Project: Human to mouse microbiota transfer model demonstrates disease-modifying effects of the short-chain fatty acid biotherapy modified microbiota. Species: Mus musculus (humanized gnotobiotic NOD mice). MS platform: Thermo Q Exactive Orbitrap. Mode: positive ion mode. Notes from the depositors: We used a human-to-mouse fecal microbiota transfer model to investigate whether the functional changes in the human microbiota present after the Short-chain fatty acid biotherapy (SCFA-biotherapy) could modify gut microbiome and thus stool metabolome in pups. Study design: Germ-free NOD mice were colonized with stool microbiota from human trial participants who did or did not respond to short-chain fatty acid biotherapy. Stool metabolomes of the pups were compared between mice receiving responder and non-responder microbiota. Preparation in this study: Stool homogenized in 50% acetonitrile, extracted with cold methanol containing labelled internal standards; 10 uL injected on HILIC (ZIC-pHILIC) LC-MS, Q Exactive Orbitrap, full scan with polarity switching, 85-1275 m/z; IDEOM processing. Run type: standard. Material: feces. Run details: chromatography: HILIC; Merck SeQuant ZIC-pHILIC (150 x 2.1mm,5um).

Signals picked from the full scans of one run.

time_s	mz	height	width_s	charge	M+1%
536	212.117	2.1e5	14	-	-
536	326.121	1.8e5	12	-	-
536	307.213	8.9e4	11	-	-
537	173.081	1.3e5	11	-	-
537	129.103	1.2e5	31	-	-
537	231.134	1.2e5	16	-	-
537	682.519	1.2e5	19	-	-
537	613.418	1.1e5	7	-	-
537	116.107	1.1e5	9	-	-
537	294.207	9.8e4	4	-	-
538	212.060	2.2e5	12	-	-
538	155.107	9.2e4	18	-	-
538	166.096	9.2e4	9	-	-
539	174.113	1.2e5	10	-	-
539	476.329	1.1e5	8	-	-
539	384.221	9.1e4	17	-	-
540	144.977	1.2e5	6	-	-
540	105.074	1.1e5	10	-	-
541	171.102	9.1e4	14	-	-
542	158.118	1.1e5	15	-	-
543	186.945	1.3e5	38	-	-
543	236.181	1.0e5	8	-	-
543	352.253	1.0e5	13	-	-
543	292.909	9.8e4	7	-	-
543	150.107	9.7e4	9	-	-
543	203.107	9.2e4	12	-	-
544	340.303	2.5e5	12	-	-
544	348.257	1.2e5	15	-	-
544	350.267	1.2e5	12	-	-
544	105.954	1.2e5	31	-	-
544	227.199	1.1e5	5	-	-
544	150.078	8.8e4	6	-	-
545	203.061	1.3e5	13	-	-
546	306.134	1.1e5	15	-	-
546	237.197	9.8e4	16	-	-
547	132.102	1.5e5	29	-	-
547	179.107	1.1e5	21	-	-
547	480.821	9.8e4	10	-	-
547	414.851	9.7e4	8	-	-
547	172.170	8.7e4	9	-	-
548	207.160	2.9e5	51	-	-
548	203.956	1.2e5	24	-	-
548	180.045	8.9e4	14	-	-
549	182.103	2.2e5	11	-	-
550	462.350	3.3e5	52	-	-
550	174.113	1.1e5	9	-	-
550	127.087	1.1e5	11	-	-
550	187.108	9.5e4	15	-	-
550	178.087	9.2e4	10	-	-
550	100.137	4.9e5	20	-	-
551	345.087	2.1e5	14	-	-
551	240.143	1.6e5	53	-	-
551	136.076	1.5e5	20	-	-
552	365.207	1.4e5	24	-	-
552	340.042	1.1e5	28	-	-
553	154.098	5.7e5	3	-	-
553	340.227	2.3e5	32	-	-
553	100.040	1.5e5	56	-	-
553	92.043	1.1e5	67	-	-
554	182.154	1.2e5	11	-	-
554	454.381	1.1e5	12	-	-
555	100.085	5.7e5	19	-	-
555	137.059	2.6e5	14	-	-
555	679.572	1.5e5	22	-	-
555	424.024	1.2e5	8	-	-
555	357.283	1.1e5	6	-	-
556	210.150	1.5e5	31	-	-
556	218.139	1.2e5	14	-	-
556	261.121	9.1e4	8	-	-
557	355.223	4.3e5	75	-	-
557	302.565	1.5e5	10	-	-
558	101.127	1.7e5	28	-	-
558	542.854	1.2e5	6	-	-
558	262.144	1.1e5	12	-	-
558	292.909	1.0e5	10	-	-
559	206.155	1.5e5	41	-	-
560	296.052	1.9e5	65	-	-
560	350.268	1.9e5	18	-	-
560	203.956	1.4e5	11	-	-
561	338.244	2.5e5	18	-	-
561	213.178	1.8e5	29	-	-
561	274.936	1.4e5	36	-	-
561	100.092	1.4e5	19	-	-
561	101.104	1.3e5	10	-	-
561	292.877	1.1e5	35	-	-
561	245.186	1.1e5	8	-	-
562	114.055	1.7e5	8	-	-
563	117.066	3.8e5	5	-	-
563	160.097	2.4e5	31	-	-
563	129.066	2.3e5	8	-	-
563	151.097	2.1e5	13	-	-
563	235.118	2.0e5	18	-	-
563	231.134	1.8e5	17	-	-
563	132.066	1.4e5	32	-	-
563	277.731	9.1e4	5	-	-
564	212.075	2.5e5	12	-	-
564	166.108	1.2e5	10	-	-
565	462.851	2.6e5	56	-	-
565	351.192	1.5e5	13	-	-
565	253.923	1.3e5	9	-	-
565	654.829	1.2e5	11	-	-
565	379.239	1.1e5	7	-	-
566	106.972	1.4e5	48	-	-
567	193.134	1.2e5	11	-	-
567	130.087	1.1e5	10	-	-
568	395.216	4.1e5	36	-	-
568	166.975	1.7e5	39	-	-
568	342.266	1.5e5	29	-	-
568	292.909	1.1e5	11	-	-
569	169.050	4.6e5	14	-	-
569	440.831	2.0e5	9	-	-
569	208.939	1.4e5	22	-	-
569	285.241	1.4e5	10	-	-
569	564.836	1.2e5	21	-	-
569	679.573	1.2e5	10	-	-
569	234.186	1.0e5	10	-	-
570	212.117	3.3e5	17	-	-
570	340.303	3.0e5	17	-	-
570	453.410	1.7e5	14	-	-
570	166.073	1.6e5	13	-	-
570	340.204	1.4e5	10	-	-
571	362.023	1.6e5	51	-	-
571	226.905	1.4e5	55	-	-
571	552.812	9.8e4	9	-	-
572	552.449	4.3e5	44	-	-
572	181.071	3.3e5	9	-	-
572	142.117	2.8e5	49	-	-
572	482.323	2.3e5	66	-	-
572	302.566	1.6e5	6	-	-
572	456.353	1.5e5	43	-	-
572	682.521	1.4e5	11	-	-
572	340.180	1.4e5	9	-	-
572	148.061	1.3e5	12	-	-
572	265.155	2.6e5	32	-	-
572	171.121	1.5e5	21	-	-
572	198.186	1.1e5	16	-	-
573	184.921	2.6e5	54	-	-
573	212.936	2.4e5	29	-	-
573	239.106	1.8e5	34	-	-
573	392.288	1.5e5	8	-	-
573	219.027	1.2e5	11	-	-
573	179.107	1.1e5	7	-	-
573	204.056	9.1e4	8	-	-
574	141.139	3.1e5	61	-	-
574	212.057	2.0e5	8	-	-
574	356.225	1.3e5	8	-	-
574	542.858	1.1e5	9	-	-
575	312.203	2.4e5	57	-	-
575	114.066	2.2e5	15	-	-
576	212.068	1.4e5	10	-	-
576	402.016	1.2e5	11	-	-
576	163.133	1.1e5	7	-	-
577	393.312	3.8e5	83	-	-
577	103.956	2.2e5	87	-	-
577	229.155	1.9e5	19	-	-
577	212.033	1.8e5	69	-	-
577	100.094	1.6e5	20	-	-
578	236.181	1.6e5	16	-	-
578	225.196	1.6e5	21	-	-
578	129.957	1.5e5	43	-	-
578	130.087	1.3e5	17	-	-
578	319.896	1.2e5	11	-	-
578	137.060	1.0e5	6	-	-
580	306.134	1.5e5	13	-	-
580	356.857	1.5e5	27	-	-
580	365.207	1.4e5	12	-	-
580	168.067	1.4e5	14	-	-
580	392.288	1.3e5	8	-	-
580	101.122	1.3e5	10	-	-
580	234.186	1.2e5	7	-	-
580	183.102	1.2e5	6	-	-
580	414.851	1.1e5	10	-	-
580	128.082	1.0e5	7	-	-
580	340.042	9.0e4	6	-	-
581	548.866	3.7e5	86	-	-
581	679.452	1.5e5	32	-	-
581	226.108	1.4e5	19	-	-
581	252.144	1.4e5	25	-	-
581	193.134	1.3e5	11	-	-
581	418.850	1.3e5	21	-	-
583	96.958	2.7e5	34	-	-
583	100.130	2.7e5	30	-	-
583	302.565	1.9e5	12	-	-
583	253.924	1.2e5	21	-	-
583	208.097	1.1e5	9	-	-
583	394.316	9.3e4	8	-	-
584	102.119	4.9e5	76	-	-
584	199.217	2.0e5	59	-	-
584	100.097	2.0e5	7	-	-
584	340.205	1.4e5	8	-	-
585	679.573	1.3e5	7	-	-
585	100.093	1.3e5	9	-	-
585	379.238	1.2e5	10	-	-
585	245.187	9.9e4	6	-	-
585	157.170	8.9e4	10	-	-
586	343.307	2.4e5	44	-	-
586	352.876	2.0e5	17	-	-
586	452.356	1.3e5	48	-	-
587	372.250	1.2e5	11	-	-
587	165.055	1.2e5	25	-	-
587	211.181	1.0e5	12	-	-
588	213.178	1.8e5	18	-	-
588	124.112	1.3e5	17	-	-
588	145.097	1.3e5	18	-	-
588	542.856	1.2e5	37	-	-
589	250.892	2.9e5	78	-	-
589	174.113	2.6e5	16	-	-
589	800.812	2.1e5	32	-	-
589	212.067	2.0e5	13	-	-
589	290.885	1.7e5	115	-	-
589	101.104	1.3e5	37	-	-
589	456.352	1.2e5	38	-	-
589	352.254	1.0e5	17	-	-
590	413.791	1.7e5	14	-	-
590	203.061	1.5e5	44	-	-
590	163.133	1.3e5	8	-	-
590	111.055	9.7e4	6	-	-
591	212.056	2.0e5	12	-	-
591	101.126	1.4e5	9	-	-
591	394.315	1.2e5	14	-	-
591	227.214	1.1e5	9	-	-
592	253.119	2.2e5	12	-	-
592	277.731	1.7e5	16	-	-
592	212.123	1.6e5	7	-	-
592	172.097	1.3e5	20	-	-
592	198.186	9.3e4	4	-	-
593	442.902	1.6e5	19	-	-
593	158.097	1.2e5	35	-	-
593	206.155	9.2e4	10	-	-
594	212.130	3.1e5	13	-	-
594	136.950	1.4e5	14	-	-
594	101.106	1.1e5	7	-	-
594	365.208	1.3e5	28	-	-
595	350.268	1.8e5	20	-	-
595	193.134	1.1e5	8	-	-
595	157.098	1.0e5	25	-	-
596	204.044	3.4e5	12	-	-
596	212.116	2.3e5	5	-	-
596	100.093	1.4e5	9	-	-
596	319.896	1.1e5	19	-	-
596	401.247	1.1e5	9	-	-
596	402.016	1.0e5	12	-	-
597	144.066	1.2e5	9	-	-
597	552.812	1.2e5	10	-	-
597	239.150	1.1e5	33	-	-
598	113.071	1.4e5	21	-	-
598	179.107	1.3e5	16	-	-
599	632.848	3.3e5	66	-	-
599	256.059	1.8e5	32	-	-
599	185.043	1.5e5	12	-	-
599	168.069	1.0e5	7	-	-
599	116.107	9.8e4	8	-	-
600	546.795	1.7e5	94	-	-
600	184.145	1.5e5	15	-	-
600	302.566	1.5e5	15	-	-
600	172.170	1.2e5	17	-	-
601	148.061	2.0e5	27	-	-
601	234.186	1.4e5	39	-	-
601	414.850	1.3e5	18	-	-
601	360.182	9.9e4	15	-	-
602	372.250	1.3e5	15	-	-
602	356.857	1.1e5	14	-	-
602	125.071	1.0e5	6	-	-
603	292.909	1.3e5	70	-	-
603	189.074	1.2e5	4	-	-
603	166.108	1.1e5	7	-	-
603	180.044	1.1e5	25	-	-
604	100.086	5.4e5	17	-	-
604	222.113	4.6e5	249	-	-
604	191.067	3.9e5	10	-	-
604	235.689	3.3e5	42	-	-
604	679.572	1.4e5	47	-	-
604	778.830	1.3e5	9	-	-
604	352.254	1.2e5	10	-	-
604	132.066	1.0e5	10	-	-
604	143.082	9.5e4	8	-	-
605	210.197	2.0e5	48	-	-
605	213.124	1.9e5	28	-	-
605	212.068	1.8e5	11	-	-
605	472.372	1.8e5	8	-	-
605	508.847	1.4e5	62	-	-
605	211.181	1.4e5	23	-	-
605	183.102	1.1e5	21	-	-
605	210.116	9.9e4	10	-	-
606	300.706	1.8e5	17	-	-
606	702.495	1.5e5	6	-	-
606	376.117	1.2e5	10	-	-
606	126.055	9.7e4	12	-	-
606	215.176	8.8e4	17	-	-
607	452.357	1.6e5	41	-	-
607	196.097	1.5e5	97	-	-
607	362.023	1.3e5	10	-	-
607	155.107	9.9e4	9	-	-
608	137.046	2.7e5	10	-	-
608	306.146	2.0e5	18	-	-
608	413.791	1.6e5	25	-	-
608	480.823	1.5e5	8	-	-
608	350.268	1.3e5	9	-	-
609	220.134	2.4e5	51	-	-
609	654.829	1.8e5	69	-	-
609	240.143	1.6e5	30	-	-
610	290.124	2.9e5	14	-	-
610	340.227	2.5e5	37	-	-
610	252.160	1.2e5	10	-	-
611	237.196	3.0e5	79	-	-
611	231.134	1.7e5	170	-	-
611	236.181	1.5e5	20	-	-
611	187.001	1.4e5	11	-	-
611	198.186	1.1e5	10	-	-
611	269.047	9.3e4	9	-	-
612	212.062	3.1e5	11	-	-
612	212.123	2.2e5	8	-	-
612	209.165	2.1e5	47	-	-
612	340.192	1.9e5	10	-	-
612	340.315	1.6e5	18	-	-
612	322.095	1.2e5	10	-	-
612	358.895	1.0e5	6	-	-
613	116.144	2.5e5	52	-	-
614	446.847	3.2e5	83	-	-
614	88.076	2.7e5	74	-	-
614	270.045	2.1e5	10	-	-
614	342.266	1.3e5	10	-	-
614	193.134	1.2e5	18	-	-
614	682.520	1.1e5	9	-	-
614	163.133	1.1e5	28	-	-
614	166.072	1.0e5	16	-	-
614	117.066	5.4e5	5	-	-
614	100.139	4.6e5	29	-	-
614	114.066	4.4e5	6	-	-
614	100.088	4.0e5	13	-	-
614	100.040	3.6e5	4	-	-
614	89.071	3.4e5	73	-	-
614	137.081	3.2e5	4	-	-
614	90.091	2.4e5	39	-	-
614	168.069	2.4e5	4	-	-
614	113.071	2.3e5	9	-	-
614	111.055	1.9e5	24	-	-
614	145.097	1.6e5	45	-	-
614	129.066	1.3e5	5	-	-
614	115.087	1.2e5	14	-	-
614	262.144	1.1e5	17	-	-
614	142.123	9.8e4	59	-	-
614	319.064	9.1e4	5	-	-
615	171.027	3.2e5	16	-	-
615	884.794	1.3e5	46	-	-
616	380.875	3.7e5	99	-	-
617	100.097	2.1e5	7	-	-
617	198.088	2.0e5	13	-	-
617	172.170	1.1e5	8	-	-
617	157.170	9.3e4	11	-	-
618	526.884	5.0e5	115	-	-
618	564.836	1.4e5	46	-	-
618	212.176	1.3e5	17	-	-
618	129.102	1.2e5	35	-	-
619	194.068	2.9e5	17	-	-
619	716.830	2.4e5	96	-	-
619	778.830	1.6e5	34	-	-
619	172.097	1.4e5	54	-	-
619	240.143	1.2e5	6	-	-
619	372.250	1.1e5	8	-	-
620	100.126	3.9e5	5	-	-
620	212.068	2.3e5	6	-	-
620	340.204	1.5e5	12	-	-
620	232.023	1.3e5	16	-	-
620	442.902	1.3e5	23	-	-
620	132.965	1.1e5	83	-	-
621	144.102	1.9e5	18	-	-
622	212.129	3.1e5	9	-	-
622	261.121	1.1e5	10	-	-
623	212.074	3.6e5	48	-	-
623	340.217	3.1e5	64	-	-
623	212.057	2.1e5	10	-	-
623	236.181	1.8e5	41	-	-
623	340.326	1.7e5	7	-	-
623	307.213	9.8e4	13	-	-
624	694.848	1.9e5	112	-	-
624	360.182	1.0e5	14	-	-
625	374.858	3.2e5	86	-	-
625	570.848	2.0e5	55	-	-
625	278.212	1.6e5	47	-	-
625	285.241	1.3e5	35	-	-
625	209.119	1.3e5	9	-	-
625	238.144	1.0e5	45	-	-
625	702.496	1.0e5	9	-	-
626	210.115	3.9e5	10	-	-
626	216.050	2.0e5	15	-	-
626	235.118	1.4e5	44	-	-
626	356.857	1.3e5	31	-	-
626	203.107	1.2e5	9	-	-
626	137.060	9.4e4	9	-	-
627	312.128	1.5e5	10	-	-
627	414.851	1.5e5	26	-	-
627	174.113	1.3e5	20	-	-
627	184.145	1.2e5	49	-	-
627	171.121	1.2e5	96	-	-
627	732.797	1.0e5	12	-	-
627	402.016	9.8e4	11	-	-
628	340.204	1.4e5	9	-	-
628	193.088	1.1e5	9	-	-
628	171.106	1.0e5	23	-	-
